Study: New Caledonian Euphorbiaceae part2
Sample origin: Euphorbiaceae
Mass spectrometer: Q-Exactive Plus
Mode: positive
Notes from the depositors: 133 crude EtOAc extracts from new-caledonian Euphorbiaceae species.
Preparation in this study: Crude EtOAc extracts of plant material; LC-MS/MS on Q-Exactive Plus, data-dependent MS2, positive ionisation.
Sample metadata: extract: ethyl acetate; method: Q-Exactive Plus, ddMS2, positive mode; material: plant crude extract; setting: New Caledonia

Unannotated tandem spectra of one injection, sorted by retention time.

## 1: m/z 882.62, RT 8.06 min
strong (>30%): 881.6172 882.6205

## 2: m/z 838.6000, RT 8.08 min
strong (>30%): 837.5914 838.5947

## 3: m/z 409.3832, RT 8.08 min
strong (>30%): 81.0702 95.0856 109.1011 121.1010 123.1166 149.1319 163.1475
medium (5-30%): 69.0702 107.0855 111.1168 119.0853 135.1166 137.1321 161.1322 175.1474 177.1632 191.1790 203.1790

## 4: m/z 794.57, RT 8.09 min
strong (>30%): 793.5618 794.5651

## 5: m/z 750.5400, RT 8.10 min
strong (>30%): 749.5379 750.5415

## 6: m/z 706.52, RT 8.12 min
strong (>30%): 705.5135 706.5168

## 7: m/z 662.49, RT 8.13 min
strong (>30%): 661.4860 662.4896

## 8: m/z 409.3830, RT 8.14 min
strong (>30%): 81.0704 95.0859 109.1014 121.1014 123.1169 149.1324 163.1482
medium (5-30%): 69.0705 107.0858 111.1171 135.1168 137.1326 147.1169 161.1324 177.1639 191.1796 203.1789 205.1949

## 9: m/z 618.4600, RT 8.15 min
strong (>30%): 618.4625
weak (<5%): 81.0704

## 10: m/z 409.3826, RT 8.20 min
strong (>30%): 95.0859 109.1015 121.1014 123.1170 149.1324 163.1481
medium (5-30%): 69.0706 81.0704 93.0703 107.0859 119.0858 135.1169 137.1325 161.1329 177.1638 191.1795 203.1792 205.1951

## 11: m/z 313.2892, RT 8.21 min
strong (>30%): 69.0706 81.0705 95.0860 107.0859 109.1016 121.1015 123.1171 135.1171 149.1326 161.1326 163.1484 175.1484 189.1637 203.1794 229.1953 231.2109 243.2114 313.2892

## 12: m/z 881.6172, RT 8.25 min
strong (>30%): 881.6100
weak (<5%): 81.0703 95.0860 121.1015 597.4299

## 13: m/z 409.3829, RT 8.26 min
strong (>30%): 81.0704 95.0859 109.1014 121.1013 123.1170 135.1169 149.1324 163.1481
medium (5-30%): 69.0705 107.0858 111.1172 119.0857 137.1325 147.1167 161.1322 177.1638 191.1795 205.1953

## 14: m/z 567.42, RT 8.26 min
strong (>30%): 81.0704 89.0602 93.0703 95.0495 95.0859 105.0702 107.0859 119.0857 121.1014 131.0857 133.1012 145.1012 157.1011 159.1168 171.1167 173.1324 197.1323 209.1322

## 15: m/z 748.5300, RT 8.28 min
strong (>30%): 748.5254
weak (<5%): 89.0601 351.2133 352.2176 463.2510 464.2551

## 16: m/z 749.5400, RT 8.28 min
strong (>30%): 749.5331
weak (<5%): 81.0705 95.0859 236.1485 351.2150 456.3691 463.2532 464.2569 474.3826

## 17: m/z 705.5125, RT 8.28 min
strong (>30%): 705.5082
weak (<5%): 164.0930 217.1204 419.2277 420.2305

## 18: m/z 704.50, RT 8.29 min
strong (>30%): 704.4995
weak (<5%): 89.0603 164.0934 419.2259 420.2292

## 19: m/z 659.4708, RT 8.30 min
strong (>30%): 659.4705
weak (<5%): 375.1995 376.2046

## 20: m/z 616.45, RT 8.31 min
strong (>30%): 616.4476
weak (<5%): 63.8396 331.1725

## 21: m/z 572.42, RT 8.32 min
strong (>30%): 572.4212
weak (<5%): 63.8992 287.1463

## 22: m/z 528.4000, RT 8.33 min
strong (>30%): 528.3953
weak (<5%): 243.1202

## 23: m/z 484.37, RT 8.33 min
strong (>30%): 484.3691
weak (<5%): 64.0701 199.0936

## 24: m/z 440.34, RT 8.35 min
strong (>30%): 440.3426
weak (<5%): 57.0706 71.0861 81.0703 89.0601 95.0858 109.1011

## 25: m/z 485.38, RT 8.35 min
strong (>30%): 485.3778
weak (<5%): 89.0603

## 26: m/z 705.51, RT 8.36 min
strong (>30%): 705.5105
weak (<5%): 66.0492 164.0934

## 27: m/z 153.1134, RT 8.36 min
strong (>30%): 112.0873 136.0869 153.1133
medium (5-30%): 68.0501 69.0453 70.0657 71.0610 83.0608 85.0765 95.0608 97.0764 109.0763 110.0717 111.0801 111.0919
weak (<5%): 59.0611 72.0814 126.1026

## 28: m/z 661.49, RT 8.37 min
strong (>30%): 661.4841
weak (<5%): 81.0705 95.0858

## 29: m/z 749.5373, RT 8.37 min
strong (>30%): 749.5345
weak (<5%): 58.0658 81.0703 107.0862 109.1016 236.1498

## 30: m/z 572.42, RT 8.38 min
strong (>30%): 572.4218
weak (<5%): 57.0706 89.0602 287.1471 288.1501

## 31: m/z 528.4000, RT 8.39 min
strong (>30%): 528.3957
weak (<5%): 89.0602 133.0864 243.1200

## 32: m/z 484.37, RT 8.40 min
strong (>30%): 484.3689
weak (<5%): 57.0705 81.0704 89.0601 95.0858 133.0856 199.0943

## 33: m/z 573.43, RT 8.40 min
strong (>30%): 573.4320
weak (<5%): 57.0705 69.0705 81.0704 89.0603 93.0703 95.0859 107.0858 287.1473

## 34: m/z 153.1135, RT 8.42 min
strong (>30%): 112.0873 136.0870 153.1134
medium (5-30%): 68.0501 69.0454 70.0658 71.0610 83.0609 85.0765 95.0608 97.0765 109.0763 110.0717 111.0801 111.0919
weak (<5%): 72.0815 122.0715 126.1027

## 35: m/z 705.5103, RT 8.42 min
strong (>30%): 705.5110
weak (<5%): 63.9635 63.9672 95.0860 164.0939

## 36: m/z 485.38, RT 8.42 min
strong (>30%): 485.3810
weak (<5%): 71.0861 89.0603

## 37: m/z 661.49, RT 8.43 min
strong (>30%): 661.4856
weak (<5%): 81.0705 93.0705 95.0862 109.1020

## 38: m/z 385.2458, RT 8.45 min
strong (>30%): 102.0124 160.9951 273.1203 385.2460
medium (5-30%): 118.9734 274.1226
weak (<5%): 57.0706 71.0862

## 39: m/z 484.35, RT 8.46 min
strong (>30%): 60.0749 69.0708 107.0860 125.9925

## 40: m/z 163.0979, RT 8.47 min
strong (>30%): 54.0346 81.0453 122.0715 136.0870 163.0978
medium (5-30%): 95.0608 107.0858 113.9640 121.0644 121.0763 123.0804
weak (<5%): 82.0532 97.0765 107.0608 110.0718 120.0558 140.0818 146.0714

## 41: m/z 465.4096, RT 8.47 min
strong (>30%): 57.0706 69.0705 81.0704 89.0602 93.0704 95.0860 107.0859 109.1015 119.0857 121.1015 123.1170 133.1011 135.1169 147.1170 149.1325 159.1171 161.1325 173.1328

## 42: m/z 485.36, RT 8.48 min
strong (>30%): 57.0705 69.0704 71.0862 81.0706 85.1017 89.0601 93.0704 95.0860 107.0859
medium (5-30%): 119.0862 123.1165 292.8209

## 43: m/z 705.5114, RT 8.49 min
strong (>30%): 705.5103
weak (<5%): 81.0703 89.0601 93.0699 95.0859 107.0861

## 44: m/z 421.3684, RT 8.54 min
strong (>30%): 57.0707 69.0706 81.0705 83.0861 95.0860 139.0755 403.3579
medium (5-30%): 55.0550 71.0862 97.1016 109.1016 123.0807 141.0547 153.0913 181.1224 193.1227 195.1381 207.1382

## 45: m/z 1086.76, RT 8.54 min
strong (>30%): 1085.7539 1086.7567

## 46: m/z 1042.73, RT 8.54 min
strong (>30%): 1041.7279 1042.7306

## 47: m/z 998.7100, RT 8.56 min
strong (>30%): 997.7010 998.7044

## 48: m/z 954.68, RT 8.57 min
strong (>30%): 953.6758 954.6790
weak (<5%): 953.2740

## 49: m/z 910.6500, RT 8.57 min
strong (>30%): 910.6515
weak (<5%): 63.9662 63.9698

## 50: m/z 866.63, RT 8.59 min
strong (>30%): 866.6253
weak (<5%): 63.9312

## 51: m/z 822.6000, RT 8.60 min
strong (>30%): 822.5997
weak (<5%): 508.1711

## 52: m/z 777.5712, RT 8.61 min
strong (>30%): 777.5705

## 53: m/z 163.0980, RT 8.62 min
strong (>30%): 54.0345 81.0452 122.0714 136.0869 163.0977
medium (5-30%): 95.0607 97.0764 113.9639 121.0640 121.0761 123.0789 140.0817
weak (<5%): 68.0500 82.0530 107.0858 120.0557 146.0715

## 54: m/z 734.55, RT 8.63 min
strong (>30%): 734.5468
weak (<5%): 64.0501

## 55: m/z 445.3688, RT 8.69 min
strong (>30%): 57.0706 69.0704 71.0861 81.0704 83.0860 95.0858 97.1015 139.0753 165.0910
medium (5-30%): 55.0548 85.1017 107.0857 109.1013 111.1170 121.1012 135.1168 149.1324 165.0545

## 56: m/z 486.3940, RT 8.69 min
strong (>30%): 138.0913 164.0704 180.1018 444.3831
medium (5-30%): 57.0705 69.0706 71.0861 81.0704 83.0860 85.1018 95.0860 97.1016 139.0752 177.0910 192.1019 203.1069 427.3590 445.3857

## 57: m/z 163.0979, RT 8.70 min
strong (>30%): 54.0346 81.0453 122.0716 136.0870 163.0979
medium (5-30%): 95.0609 113.9640 121.0640 121.0761 123.0792 140.0821
weak (<5%): 80.0376 82.0531 97.0765 107.0857 146.0715

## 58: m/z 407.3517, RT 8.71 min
strong (>30%): 69.0705 99.0444 125.0599
medium (5-30%): 55.0549 57.0706 71.0861 81.0704 83.0861 85.1016 95.0859 97.1016 107.0857 109.1014 111.1171 123.1170 133.1013 141.0544 193.1223

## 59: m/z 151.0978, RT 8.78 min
strong (>30%): 110.0716 111.0794 151.0976
medium (5-30%): 67.0298 68.0501 69.0454 82.0657 83.0609 84.0561 97.0763 109.0765 110.0833 122.0714 124.0871 134.0713
weak (<5%): 93.0452 95.0608 135.0917

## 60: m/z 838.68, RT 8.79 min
strong (>30%): 838.6903
weak (<5%): 81.0706 95.0862 553.4078 554.4123

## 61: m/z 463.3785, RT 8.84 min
strong (>30%): 57.0705 69.0704 83.0860 139.0753 177.0909 445.3672
medium (5-30%): 71.0861 81.0703 85.1016 97.1015 137.0597 151.0754 165.0547 167.0698 179.0703 399.3611 403.3566 417.3724

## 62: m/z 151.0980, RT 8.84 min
strong (>30%): 110.0715 111.0794 151.0976
medium (5-30%): 67.0297 68.0500 69.0453 82.0656 83.0608 84.0560 109.0764 124.0870 134.0712
weak (<5%): 95.0608 97.0765 107.0605 122.0714 123.0918 135.0918

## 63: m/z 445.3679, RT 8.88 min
strong (>30%): 57.0706 69.0705 71.0861 81.0704 83.0861 95.0860 97.1015 139.0754
medium (5-30%): 55.0550 85.1018 93.0703 107.0858 109.1015 111.1171 121.1014 165.0548 165.0912 177.0911

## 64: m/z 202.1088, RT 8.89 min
strong (>30%): 161.0822
medium (5-30%): 79.0296 93.0452 120.0559 179.0926 202.1089
weak (<5%): 64.0371 119.0607 121.0642 134.0715 145.1015 162.0890 175.0981

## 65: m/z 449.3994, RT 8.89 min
strong (>30%): 57.0706 69.0705 71.0861 83.0860 95.0860 97.1016 137.0962 139.0754 151.1116 165.0911 179.1430 403.3932 431.3887
medium (5-30%): 85.1016 109.1018 119.0856 135.1169 193.1588

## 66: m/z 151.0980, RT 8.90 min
strong (>30%): 110.0717 111.0796 151.0978
medium (5-30%): 67.0298 68.0501 69.0454 82.0658 83.0610 84.0562 97.0764 109.0766 122.0717 124.0872 134.0714 135.0918
weak (<5%): 93.0452 95.0609 107.0607

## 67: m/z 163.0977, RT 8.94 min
strong (>30%): 54.0346 81.0452 122.0715 136.0870 163.0977
medium (5-30%): 95.0608 97.0764 113.9638 121.0639 121.0760 123.0803 140.0819
weak (<5%): 64.0848 68.0501 82.0531 107.0859 120.0559 146.0711

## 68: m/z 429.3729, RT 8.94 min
strong (>30%): 165.0910
medium (5-30%): 57.0706 69.0705 71.0862 81.0704 83.0859 85.1016 95.0860 149.0962 163.1116 164.0830 166.0940 175.1117 177.0913 191.1067 205.1221 219.1380 311.2944

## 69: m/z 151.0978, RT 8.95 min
strong (>30%): 110.0716 111.0794 151.0976
medium (5-30%): 67.0297 68.0500 69.0453 83.0608 84.0560 97.0763 109.0764 110.0833 122.0713 124.0870 134.0712
weak (<5%): 82.0655 93.0452 95.0607 135.0918

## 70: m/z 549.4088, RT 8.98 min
strong (>30%): 81.0704 93.0703 95.0860 105.0702 107.0858 109.1015 119.0858 121.1013 131.0856 133.1013 145.1012 157.1012 173.1326
medium (5-30%): 143.0855 147.1167 159.1169 171.1166 311.2939

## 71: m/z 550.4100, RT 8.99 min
strong (>30%): 81.0704 93.0703 95.0859 105.0702 107.0858 109.1015 119.0857 121.1014 131.0857 133.1012 145.1012 157.1012 173.1325
medium (5-30%): 91.0546 143.0856 147.1168 159.1167 171.1167

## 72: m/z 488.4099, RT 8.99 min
strong (>30%): 165.0910
medium (5-30%): 57.0706 71.0861 81.0704 85.1017 149.0961 166.0943 177.0910 191.1068 205.1226
weak (<5%): 60.0451 69.0705 83.0860 95.0859 179.1065 470.3986

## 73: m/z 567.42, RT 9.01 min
strong (>30%): 81.0705 93.0705 95.0861 105.0703 107.0860 109.1016 119.0859 121.1015 131.0857 133.1013 143.0859 145.1014 157.1015 159.1171 173.1325 311.2945
medium (5-30%): 123.1173 197.1326

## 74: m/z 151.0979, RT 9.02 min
strong (>30%): 110.0717 111.0795 151.0977
medium (5-30%): 67.0297 68.0501 69.0453 82.0657 83.0609 84.0561 97.0764 109.0765 110.0835 122.0716 124.0871 134.0714
weak (<5%): 95.0609 123.0919 135.0919
